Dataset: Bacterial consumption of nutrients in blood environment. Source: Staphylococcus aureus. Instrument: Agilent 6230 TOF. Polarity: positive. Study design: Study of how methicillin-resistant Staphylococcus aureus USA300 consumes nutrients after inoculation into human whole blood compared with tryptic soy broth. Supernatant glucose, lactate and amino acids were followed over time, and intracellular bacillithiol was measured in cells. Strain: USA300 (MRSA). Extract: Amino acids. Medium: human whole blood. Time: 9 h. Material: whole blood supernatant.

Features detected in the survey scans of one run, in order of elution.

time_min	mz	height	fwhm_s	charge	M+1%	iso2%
2.46	371.000	9.0e3	7	-	-	-
2.46	197.154	7.6e3	4	-	-	-
2.46	71.050	7.5e3	58	-	-	-
2.47	200.070	1.9e4	8	-	-	-
2.47	135.114	1.4e4	175	-	-	-
2.47	145.099	1.2e4	10	-	-	-
2.47	189.034	1.1e4	10	-	-	-
2.47	387.158	9.8e3	28	-	-	-
2.47	520.351	9.7e3	6	-	-	-
2.47	497.213	9.1e3	33	-	-	-
2.47	470.105	7.8e3	11	-	-	-
2.47	414.044	6.8e3	40	-	-	-
2.49	258.112	3.3e4	11	-	-	-
2.49	162.144	2.6e4	96	-	-	-
2.49	464.321	1.2e4	18	-	-	-
2.49	356.114	1.1e4	12	-	-	-
2.49	400.319	9.9e3	10	-	-	-
2.49	405.117	8.4e3	6	-	-	-
2.49	359.106	7.5e3	5	-	-	-
2.49	259.189	7.0e3	29	-	-	-
2.49	337.128	6.9e3	6	-	-	-
2.51	114.091	2.8e4	101	-	-	-
2.51	185.095	2.1e4	8	-	-	-
2.51	149.115	1.5e4	52	-	-	-
2.51	85.080	1.5e4	177	-	-	-
2.51	472.113	1.2e4	186	-	-	-
2.51	408.191	6.8e3	12	-	-	-
2.51	187.226	6.6e3	41	-	-	-
2.52	222.103	1.2e4	13	-	-	-
2.52	206.140	1.0e4	65	-	-	-
2.52	93.091	9.9e3	99	-	-	-
2.52	471.214	8.7e3	28	-	-	-
2.52	783.497	8.3e3	131	-	-	-
2.52	273.170	8.1e3	6	-	-	-
2.52	270.110	7.4e3	34	-	-	-
2.52	519.343	7.4e3	15	-	-	-
2.52	264.198	7.0e3	18	-	-	-
2.54	107.104	2.9e4	97	-	-	-
2.54	199.182	2.7e4	86	1	24	-
2.54	131.108	2.6e4	92	-	-	-
